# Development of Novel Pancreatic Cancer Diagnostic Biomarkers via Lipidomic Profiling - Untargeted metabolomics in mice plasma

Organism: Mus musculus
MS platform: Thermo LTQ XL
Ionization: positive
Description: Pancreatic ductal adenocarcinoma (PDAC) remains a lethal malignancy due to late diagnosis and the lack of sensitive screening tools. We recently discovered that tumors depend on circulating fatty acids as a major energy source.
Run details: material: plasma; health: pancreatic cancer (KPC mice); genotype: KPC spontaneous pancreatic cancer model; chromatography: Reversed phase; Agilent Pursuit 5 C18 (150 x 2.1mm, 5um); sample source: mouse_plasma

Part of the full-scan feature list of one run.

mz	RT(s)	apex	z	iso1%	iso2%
152.946	13	3.2e5	-	-	-
152.946	25	2.9e5	-	-	-
205.085	36	4.4e5	-	-	-
280.161	40	3.0e5	-	-	-
152.946	46	2.8e5	-	-	-
115.262	52	3.4e5	-	-	-
152.946	52	3.2e5	-	-	-
280.161	56	2.7e5	-	-	-
195.035	60	4.3e5	-	-	-
280.161	62	3.0e5	-	-	-
203.051	65	1.5e7	1	6	-
216.922	68	1.6e6	-	-	-
104.106	68	9.6e5	-	-	-
219.025	69	2.9e6	-	-	-
158.963	69	2.6e6	-	-	-
226.950	69	2.5e6	-	-	-
225.034	70	8.3e5	-	-	-
140.067	71	4.6e6	-	-	-
115.036	72	1.3e6	-	-	-
156.041	73	1.3e6	-	-	-
301.140	73	3.8e6	-	-	-
90.976	73	1.6e6	-	-	-
261.130	73	8.4e5	-	-	-
217.103	74	8.1e6	-	-	-
135.002	74	3.9e6	-	-	-
118.086	74	2.4e6	-	-	-
83.046	74	2.3e6	-	-	-
281.171	74	1.7e6	-	-	-
270.977	74	1.4e6	-	-	-
275.145	76	7.5e5	-	-	-
231.119	76	7.9e5	-	-	-
157.083	77	1.7e6	-	-	-
132.101	77	5.8e6	-	-	-
166.085	78	1.9e6	-	-	-
289.161	78	1.2e6	-	-	-
333.187	79	1.1e6	-	-	-
245.135	79	1.0e6	-	-	-
414.213	79	8.8e5	-	-	-
347.202	80	9.1e5	-	-	-
303.176	80	8.4e5	-	-	-
